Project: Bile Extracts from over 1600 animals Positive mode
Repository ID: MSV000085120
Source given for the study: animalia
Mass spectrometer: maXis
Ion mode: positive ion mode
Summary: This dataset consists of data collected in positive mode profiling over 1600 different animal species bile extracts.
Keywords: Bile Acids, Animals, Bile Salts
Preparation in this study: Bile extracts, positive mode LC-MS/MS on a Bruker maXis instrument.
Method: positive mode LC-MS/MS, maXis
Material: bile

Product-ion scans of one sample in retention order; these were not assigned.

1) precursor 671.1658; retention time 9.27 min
VS (over 50%): [671.1664]
W (up to 5%): [355.0708; 299.0602; 669.1833; 225.0418; 285.0074; 223.0659; 226.0455; 300.0566; 357.0634; 360.0252; 305.2408; 356.0660; 167.0600; 373.0771; 287.0028; 359.0231]

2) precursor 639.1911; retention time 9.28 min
VS (over 50%): [639.1931; 637.1838]
M (5 to 20%): [311.2972]
W (up to 5%): [283.2614; 637.0228; 299.0583; 167.0530; 301.1380; 636.4136; 241.0844; 636.1671; 637.5165; 158.9526; 636.4857; 300.0670; 125.0228; 284.2770; 637.3934; 500.9733; 133.1062; 333.1389; 557.3629]

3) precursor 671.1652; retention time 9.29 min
VS (over 50%): [671.1650]
W (up to 5%): [299.0585; 225.0412; 629.3698; 355.0668; 669.1957; 669.1611; 630.3788; 301.0648; 285.0135; 300.0594; 356.0696; 359.0252; 305.2451; 223.0616; 357.0656; 631.1406; 226.0400; 168.0592; 349.0624; 228.0399; 632.1409]

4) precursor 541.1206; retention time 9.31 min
VS (over 50%): [541.1182]
W (up to 5%): [301.0582; 300.0594; 299.0605]

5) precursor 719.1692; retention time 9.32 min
VS (over 50%): [719.1686]
M (5 to 20%): [691.1393]
W (up to 5%): [692.1324; 693.1329; 717.4445; 361.0259; 716.4332; 715.4274; 359.0264; 431.0836; 694.1453; 360.0257; 717.5195; 717.1826; 301.0674; 691.0063; 497.2824; 299.0459; 695.1432; 717.1470; 239.0916; 240.0851]

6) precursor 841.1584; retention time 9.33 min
VS (over 50%): [841.1556]
W (up to 5%): [226.9477; 839.1753; 362.9189; 430.9115; 697.5352; 839.1179; 158.9653; 371.0983; 164.0086; 839.5138; 225.0446; 431.0758; 360.0176; 476.0191; 838.5594; 241.0868; 839.3181; 267.0853; 299.0598; 667.4885; 725.5732]

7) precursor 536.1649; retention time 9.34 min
VS (over 50%): [299.0607]
S (20 to 50%): [167.0560; 300.0606]
M (5 to 20%): [344.9722; 301.0599; 239.0925; 281.0504; 359.0250; 415.0341; 223.0609; 149.0441; 225.0407; 168.0565; 283.0288; 264.2678; 345.9705]
W (up to 5%): [346.9697; 169.0562; 416.0368; 360.0293; 285.0069; 417.0291]

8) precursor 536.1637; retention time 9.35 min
VS (over 50%): [299.0602; 167.0560]
S (20 to 50%): [300.0605; 344.9745]
M (5 to 20%): [264.2651; 239.0939; 301.0589; 281.0483; 415.0341; 359.0262; 225.0415; 149.0448; 345.9741; 283.0360; 168.0535; 223.0603]
W (up to 5%): [417.0380; 346.9713; 360.0305; 416.0367; 282.0511; 240.0929]

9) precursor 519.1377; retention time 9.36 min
VS (over 50%): [299.0620; 167.0544]
S (20 to 50%): [300.0598; 344.9783]
M (5 to 20%): [283.0317; 225.0428; 239.0965; 301.0577; 264.2658; 281.0490; 359.0248; 168.0567; 149.0464; 240.1001; 169.0515; 346.9734; 345.9811; 360.0268; 415.0404]
W (up to 5%): [284.0333; 342.9847; 415.0017]

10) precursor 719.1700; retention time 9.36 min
VS (over 50%): [719.1690]
W (up to 5%): [717.1584; 691.1053; 693.1514; 691.1374; 715.4255; 717.5300; 716.1868; 164.9191; 692.1213; 226.9547; 361.0135; 716.4402; 225.0423; 360.0216; 359.0299; 431.0641; 355.0694; 693.0980; 694.1133; 142.9392; 716.3749]

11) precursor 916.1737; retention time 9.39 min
VS (over 50%): [916.1741]
W (up to 5%): [725.5534; 856.2164; 856.1827; 226.9414; 857.2136; 239.0973; 264.9268; 355.0667; 361.0059; 855.1855; 264.2642; 666.4706; 373.0919; 232.9094; 542.5051; 167.0493; 379.8917; 431.0788; 418.0307; 243.9349; 416.0434]

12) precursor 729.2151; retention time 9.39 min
VS (over 50%): [729.2087]
S (20 to 50%): [542.4877; 543.4955; 560.5084; 667.4832]
M (5 to 20%): [727.1932; 727.2585; 666.4837; 146.9828; 544.4921; 666.4340; 560.4575; 561.5076; 668.4899; 542.4091; 299.0594; 167.0576; 726.5672; 726.2001; 226.9554; 727.1101; 725.6001]

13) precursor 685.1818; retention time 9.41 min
VS (over 50%): [685.1794]
M (5 to 20%): [560.5027]
W (up to 5%): [683.1782; 355.0631; 357.0662; 225.0448; 299.0623; 683.2306; 561.4954; 300.0589; 223.0672; 683.1294; 301.0592; 682.1927; 285.0087; 226.0401; 167.0567; 561.3996; 371.1083; 356.0708; 224.0637; 227.0412]

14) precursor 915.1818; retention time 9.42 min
VS (over 50%): [915.1747]
M (5 to 20%): [355.0673]
W (up to 5%): [356.0473; 168.0634; 146.9863; 226.9482; 725.5593; 430.0843; 378.9311; 359.0182; 855.1915; 175.0199; 299.0644; 858.2113; 301.0647; 666.4404; 776.5265; 225.1147; 357.0696; 585.4709; 360.0339; 243.9484]

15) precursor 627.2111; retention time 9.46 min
VS (over 50%): [301.1389; 560.4989]
S (20 to 50%): [561.4938]
M (5 to 20%): [302.1405; 349.0587; 226.9512; 216.9250; 625.1707; 158.9653; 560.3839]
W (up to 5%): [624.0126; 562.5152; 560.2780; 299.1891; 355.0666; 200.9549; 562.4792; 223.0650; 237.0833; 342.1647; 299.0481; 561.4158]

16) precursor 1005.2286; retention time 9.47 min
VS (over 50%): [1005.2300]
M (5 to 20%): [808.4661; 226.9512; 1003.2620; 356.0717; 270.9794; 540.8652; 350.0530; 336.9040; 294.9380; 373.1914; 498.8618; 560.4943; 268.9452; 158.9604]
W (up to 5%): [810.4675; 282.0527; 1002.2426; 530.8555; 941.7634; 1002.8139; 305.0158]

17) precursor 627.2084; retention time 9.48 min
VS (over 50%): [301.1384; 560.4993]
S (20 to 50%): [561.4987]
M (5 to 20%): [349.0567; 302.1431; 216.9223; 625.1660; 301.0616; 158.9653; 226.9465; 350.0653; 560.4143]
W (up to 5%): [358.0636; 625.3112; 245.0805; 562.5121; 625.4022; 348.9679; 355.0811; 284.9929; 624.2238; 239.0939]

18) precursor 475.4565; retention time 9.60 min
VS (over 50%): [475.4538]
S (20 to 50%): [268.2984; 135.0038]
M (5 to 20%): [186.2218]
W (up to 5%): [200.9447; 134.9807; 98.0567; 205.0514; 158.9629; 418.3197; 120.0855; 473.3621; 216.9215]

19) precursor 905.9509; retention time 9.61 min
VS (over 50%): [453.4728]
S (20 to 50%): [454.4798]
M (5 to 20%): [226.9519]
W (up to 5%): [455.4812; 186.2195; 362.9228; 453.3437; 430.9128]

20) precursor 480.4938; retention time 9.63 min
VS (over 50%): [268.2978; 186.2218]
S (20 to 50%): [480.4971; 269.3048]
M (5 to 20%): [187.2229]
W (up to 5%): [229.2222; 216.9225; 226.9492; 270.3010]

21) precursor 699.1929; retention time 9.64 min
VS (over 50%): [699.1970]
S (20 to 50%): [226.9528]
M (5 to 20%): [184.0748; 645.3501; 697.1977]
W (up to 5%): [562.5179; 158.9648; 646.3773; 200.9520; 223.0646; 299.0641; 560.5190; 362.9233; 294.9341; 561.2631; 421.2063; 425.2260; 563.4622; 357.0606; 561.5077; 657.3956; 225.0357]

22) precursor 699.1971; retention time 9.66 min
VS (over 50%): [699.1985]
S (20 to 50%): [226.9485; 184.0727]
M (5 to 20%): [158.9583; 697.1955; 562.5211; 645.3696; 200.9568]
W (up to 5%): [223.0616; 421.2247; 657.4135; 301.1418; 299.0632; 225.0412; 357.0863; 183.9897; 304.9835; 563.4785; 517.9370; 216.9145; 226.0354; 179.0839]

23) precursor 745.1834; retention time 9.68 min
VS (over 50%): [745.1855]
W (up to 5%): [743.1678; 200.9522; 226.9493; 743.2267; 225.0448; 270.9774; 336.9273; 223.0635; 301.0570; 421.2315; 299.0586; 359.0200; 158.9642; 226.0454; 225.0210; 167.0545; 356.0665; 268.9380; 357.0728; 743.0847; 216.9212]

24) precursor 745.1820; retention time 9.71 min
VS (over 50%): [745.1808]
M (5 to 20%): [200.9520; 743.1703]
W (up to 5%): [270.9749; 743.2213; 226.9514; 421.2309; 336.9120; 158.9663; 355.0612; 224.0636; 300.0486; 474.9257; 216.9241; 544.2651; 404.9158; 244.9733; 359.0314; 743.6132; 299.0521; 285.0091; 223.0064]

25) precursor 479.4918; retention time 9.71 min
VS (over 50%): [479.4873; 268.2974; 186.2186]
M (5 to 20%): [269.2970; 187.2236; 229.2292; 187.1966; 158.9592]
W (up to 5%): [148.9370; 270.2866; 218.9306; 200.9507; 216.9070; 135.0037; 184.2040; 424.3164; 111.1164; 327.0540; 123.0156; 170.0922; 344.1986; 98.0971]

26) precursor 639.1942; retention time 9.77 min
VS (over 50%): [639.1917]
W (up to 5%): [543.1013; 311.2961; 226.9523; 283.2658; 637.5046; 158.9687; 544.0974; 299.0634; 545.0900; 200.9481; 637.4747; 168.0541; 301.1396; 415.0386; 167.0585; 315.1465; 417.0366; 227.9097; 361.0170; 300.0595; 635.4452]

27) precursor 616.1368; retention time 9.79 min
VS (over 50%): [616.1355]
M (5 to 20%): [357.0643]
W (up to 5%): [358.0648; 287.0054; 356.0665; 301.0573; 239.0910; 359.0632; 241.0905; 240.0923; 167.0536; 355.0685; 285.0064; 169.0518; 302.0576; 299.0579; 286.0101; 300.0603; 421.9910; 420.9854; 242.0929; 288.0078]

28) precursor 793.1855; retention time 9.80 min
VS (over 50%): [793.1863]
M (5 to 20%): [666.4790]
W (up to 5%): [542.4973; 725.5549; 184.0696; 765.1599; 667.4688; 766.1498; 767.1616; 726.5633; 543.4913; 270.9753; 665.5048; 226.9474; 791.1903; 768.1619; 158.9635; 216.9238; 200.9412; 162.0546; 791.0967; 216.9058]

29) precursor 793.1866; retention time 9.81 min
VS (over 50%): [793.1852]
W (up to 5%): [666.4847; 542.4888; 765.1433; 725.5579; 767.1503; 184.0654; 726.5555; 667.4814; 226.9485; 766.1276; 543.4955; 665.5080; 766.0868; 134.9998; 791.1696; 216.9105; 769.1052; 542.3953; 146.9749; 200.9474; 768.1470]

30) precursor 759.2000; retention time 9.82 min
VS (over 50%): [759.2012]
M (5 to 20%): [226.9511; 216.9228; 621.4795; 184.0760; 757.1816]
W (up to 5%): [691.5383; 158.9653; 185.0801; 352.9014; 757.2542; 164.0088; 719.4609; 218.9219; 294.9376; 420.8675; 420.8995; 639.4908; 134.9994; 225.0403; 692.5049; 622.4911]

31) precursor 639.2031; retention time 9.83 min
VS (over 50%): [636.4450]
S (20 to 50%): [637.4492]
M (5 to 20%): [243.1303; 635.4370; 621.4223; 226.9493]
W (up to 5%): [200.9502; 228.1038; 244.1316; 636.3107; 620.4023; 311.2902; 580.3831; 621.3431; 283.2611; 245.1338; 302.1406; 579.3481; 605.3974; 158.9606; 622.3953; 543.0944]

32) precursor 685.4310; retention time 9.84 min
VS (over 50%): [685.4313]
W (up to 5%): [615.1357]

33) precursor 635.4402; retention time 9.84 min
VS (over 50%): [635.4390]
M (5 to 20%): [243.1344; 620.4191; 226.9495; 621.4235]
W (up to 5%): [158.9639; 578.3729; 228.1129; 621.3817; 605.3867; 244.1384; 579.3682; 261.1451; 563.3492; 229.1053; 606.3942; 294.9343; 633.1181; 580.3815; 564.3655; 392.2883; 606.3440]

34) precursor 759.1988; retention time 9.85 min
VS (over 50%): [759.1941]
S (20 to 50%): [226.9479]
M (5 to 20%): [757.1591; 216.9219; 184.0678; 101.0742; 120.9664; 621.4826; 691.5080; 98.0667]
W (up to 5%): [164.0066; 420.8994; 362.9078; 218.9270; 692.5264; 299.0618; 200.9552; 495.2619; 599.4946; 687.4406; 148.0850; 158.9658]

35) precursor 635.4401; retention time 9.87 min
VS (over 50%): [635.4426]
S (20 to 50%): [243.1349]
M (5 to 20%): [226.9518; 620.4234; 621.4177; 158.9645]
W (up to 5%): [244.1398; 228.1098; 578.3763; 579.3618; 605.3914; 633.0853; 620.3369; 622.4122; 621.3518; 244.1102; 261.1476; 301.0417; 229.1133; 632.1164; 239.0908; 392.2964]

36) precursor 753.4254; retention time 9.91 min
VS (over 50%): [685.4407]
S (20 to 50%): [686.4395; 615.5032; 616.4904]
M (5 to 20%): [226.9501; 687.4491; 299.0609; 551.3367; 687.3986; 216.9226; 200.9536; 184.0691; 751.2324; 617.4576; 685.2509; 361.0225; 495.2342]
W (up to 5%): [495.2816; 663.4493; 356.0519; 444.9259; 496.2847]

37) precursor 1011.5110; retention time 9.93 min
VS (over 50%): [685.4351; 686.4366]
M (5 to 20%): [226.9531; 216.9243; 687.4481; 349.0482]
W (up to 5%): [808.4761; 686.3005; 809.5471; 396.9224; 685.2021; 809.4980; 686.2480; 218.9218; 588.5377]

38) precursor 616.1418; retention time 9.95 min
VS (over 50%): [616.1380]
S (20 to 50%): [357.0699; 301.0563; 358.0674]
M (5 to 20%): [356.0742; 359.0674; 241.0931; 167.0562; 239.0936; 287.0081; 299.0647; 286.0123; 300.0651; 421.9977; 240.0978; 168.0591; 225.0452; 285.0080; 420.9972; 355.0718; 287.9992; 226.9486]

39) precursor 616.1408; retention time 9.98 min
VS (over 50%): [616.1387]
S (20 to 50%): [357.0677; 241.0920; 358.0659; 239.0950; 301.0581; 240.0971]
M (5 to 20%): [287.0072; 300.0655; 359.0674; 167.0575; 356.0735; 169.0548; 302.0619; 421.9979; 303.0543; 242.0886; 299.0485; 303.0242; 285.0078; 419.9875; 226.9550]

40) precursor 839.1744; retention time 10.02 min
VS (over 50%): [839.1742]
S (20 to 50%): [226.9506]
M (5 to 20%): [362.9233; 430.9164; 355.0640; 223.0644; 356.0703; 357.0673; 359.0270]
W (up to 5%): [299.0574; 294.9363; 225.0407; 301.0633; 300.0609; 239.1689; 285.0086; 224.0740; 371.0964; 227.0277; 158.9661; 361.0213; 285.9962]

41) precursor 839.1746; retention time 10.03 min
VS (over 50%): [839.1747]
M (5 to 20%): [226.9515; 355.0642; 299.0606; 357.0649; 362.9244]
W (up to 5%): [223.0635; 356.0710; 430.0762; 300.0578; 430.9189; 158.9613; 301.0659; 359.0258; 358.0690; 224.0606; 373.0919; 294.9263; 371.0964; 284.9932; 361.0208; 835.2820]

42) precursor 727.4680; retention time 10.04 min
VS (over 50%): [685.4338; 686.4344]
S (20 to 50%): [727.4638]
M (5 to 20%): [687.4553; 542.4864; 543.4921; 666.4780; 588.5278; 686.3190; 667.4612]
W (up to 5%): [226.9474; 589.5409; 146.9811; 542.4255; 725.2382; 688.4262; 725.5622; 685.2480; 216.9202; 589.4640]

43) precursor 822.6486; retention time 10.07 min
VS (over 50%): [822.6465]
M (5 to 20%): [226.9470; 819.1443; 359.0273; 691.5280]
W (up to 5%): [820.1601; 216.9228; 686.3971; 819.1985; 158.9666; 299.0744; 218.9002; 820.2297; 685.4344; 360.0257; 294.9416; 243.9253; 239.0923; 357.0743; 200.9559; 416.8339; 563.0667]

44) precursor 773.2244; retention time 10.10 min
VS (over 50%): [226.9517; 773.2252]
S (20 to 50%): [362.9275]
M (5 to 20%): [158.9653; 771.2156; 430.9185; 355.0619; 294.9373; 641.5303; 216.9280; 771.4782; 336.9190]
W (up to 5%): [200.9633; 728.4750; 770.5154; 227.9534; 120.9655; 771.5701; 503.9676; 735.6187; 771.7043; 184.0688]

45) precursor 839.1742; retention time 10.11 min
VS (over 50%): [839.1750]
W (up to 5%): [355.0659; 299.0609; 357.0662; 356.0716; 226.9497; 223.0636; 300.0602; 301.0603; 225.0495; 285.0086; 371.1007; 358.0681; 359.0266; 360.0304; 361.0251; 373.0925; 224.0659; 372.1017; 431.0837; 286.0077; 430.0882]

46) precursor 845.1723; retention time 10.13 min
VS (over 50%): [842.1760; 841.1740; 843.1702]
M (5 to 20%): [845.1773]
W (up to 5%): [841.9846; 355.0651; 226.9516; 216.9160]

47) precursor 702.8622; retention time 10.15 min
VS (over 50%): [184.0724; 226.9494]
S (20 to 50%): [158.9612]
M (5 to 20%): [362.9267; 294.9421]
W (up to 5%): [632.5630; 185.0663; 184.0262; 634.5536; 430.9059; 227.9566; 355.0711; 107.9675]

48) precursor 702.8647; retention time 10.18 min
VS (over 50%): [226.9498; 184.0724]
S (20 to 50%): [158.9623]
M (5 to 20%): [362.9189; 294.9420; 632.5593]
W (up to 5%): [185.0770; 632.5293; 227.9403; 200.9490; 430.8817; 430.9133; 295.9475; 158.9129; 635.5656; 216.9301; 373.0774; 701.2017; 104.0884; 317.1325]

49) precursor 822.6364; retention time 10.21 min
VS (over 50%): [820.2057; 819.1927; 822.6449]
M (5 to 20%): [226.9492]
W (up to 5%): [819.0002; 270.9701; 685.4394; 819.9948; 668.5403; 820.9993; 200.9593; 818.1912; 481.5125; 227.9547; 158.9531; 819.5388; 667.5264; 482.5357; 216.9202; 268.9691; 421.2306; 344.8008]

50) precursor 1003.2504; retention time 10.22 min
VS (over 50%): [1003.2483]
M (5 to 20%): [355.0687; 226.9481; 356.0701; 371.1018; 299.0618]
W (up to 5%): [357.0642; 359.0267; 372.0993; 429.0942; 445.1232; 373.1008; 361.0278; 167.0570; 374.0880; 431.0875; 430.0917; 300.0579; 224.0637; 447.1205; 301.0542; 285.0108]

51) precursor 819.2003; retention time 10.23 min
VS (over 50%): [819.2030]
S (20 to 50%): [817.1931]
W (up to 5%): [226.9485; 225.0410; 481.5092; 175.0376; 482.5168; 216.9239; 816.9868; 359.0351; 223.0645; 158.9657; 270.9614; 299.0915; 355.0372; 361.0227; 816.7026; 693.5282; 429.0833; 684.5847; 299.0595; 298.0751]

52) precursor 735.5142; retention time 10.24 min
VS (over 50%): [667.5259]
S (20 to 50%): [668.5323]
M (5 to 20%): [669.5220; 226.9541; 667.3771]
W (up to 5%): [349.2074; 669.4694; 324.8930; 158.9646; 403.2822]

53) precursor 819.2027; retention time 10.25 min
VS (over 50%): [819.1972]
S (20 to 50%): [817.1913]
W (up to 5%): [216.9262; 299.0402; 481.5041; 667.4924; 226.9537; 667.5409; 176.0609; 482.5072; 469.0802; 481.4701; 225.0390; 360.0273; 300.0615; 693.5399; 175.0603; 684.5407; 816.2488; 431.0848; 299.0703; 261.0505]

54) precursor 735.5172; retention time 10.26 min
VS (over 50%): [667.5245]
S (20 to 50%): [668.5319]
M (5 to 20%): [226.9538; 669.5242]
W (up to 5%): [158.9644; 134.9968; 270.9549; 325.1934; 349.2101; 186.0765; 134.0259; 128.9585; 190.9610; 733.5778; 260.9465]

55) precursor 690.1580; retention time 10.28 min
VS (over 50%): [690.1577]
M (5 to 20%): [361.0235; 360.0281]
W (up to 5%): [167.0557; 239.0943; 362.0264; 359.0201; 225.0402; 357.0694; 431.0824; 241.0897; 240.0946; 358.0715; 356.0720; 432.0797; 226.0420; 301.0577; 430.0901; 227.0390; 363.0227; 433.0824; 226.9494]

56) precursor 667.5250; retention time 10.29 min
VS (over 50%): [359.0239; 239.0931; 225.0435]
S (20 to 50%): [167.0559; 360.0272; 355.0663; 299.0561; 285.0078; 667.5308]
M (5 to 20%): [226.9516; 361.0218; 343.0013; 311.2967; 356.0666; 303.0196; 429.0787; 341.0153; 418.9820; 149.0454; 226.0409; 300.0592; 227.0419]

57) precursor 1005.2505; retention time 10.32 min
VS (over 50%): [226.9505; 1003.2495; 1005.2529]
M (5 to 20%): [158.9646; 362.9199; 294.9423; 667.5427; 227.9551; 270.9698; 1002.6860]
W (up to 5%): [1003.0636; 355.0728; 216.9234; 218.8866; 1002.2068; 1003.7139; 338.3451; 430.9156; 1002.9876; 809.5112; 935.8557; 1002.8646]

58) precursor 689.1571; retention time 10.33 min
VS (over 50%): [689.1567]
M (5 to 20%): [361.0251]
W (up to 5%): [359.0254; 239.0933; 360.0280; 357.0663; 431.0853; 167.0557; 225.0430; 355.0663; 240.0926; 362.0255; 430.0868; 356.0671; 241.0929; 429.0874; 227.0388; 285.0086; 301.0566; 299.0587; 432.0849; 420.9900]

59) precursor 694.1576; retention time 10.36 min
VS (over 50%): [691.1562; 692.1556]
M (5 to 20%): [694.1525; 690.1536]
W (up to 5%): [226.9499]

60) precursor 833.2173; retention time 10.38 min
VS (over 50%): [833.2179]
M (5 to 20%): [831.2169; 226.9498; 184.0700; 218.9222]
W (up to 5%): [158.9687; 355.0757; 362.9253; 694.5247; 299.0559; 216.9230; 831.1056; 422.8845; 176.0817; 216.8938; 830.9520; 354.8933; 283.2824; 184.0095; 146.9918; 166.0907; 286.0197]
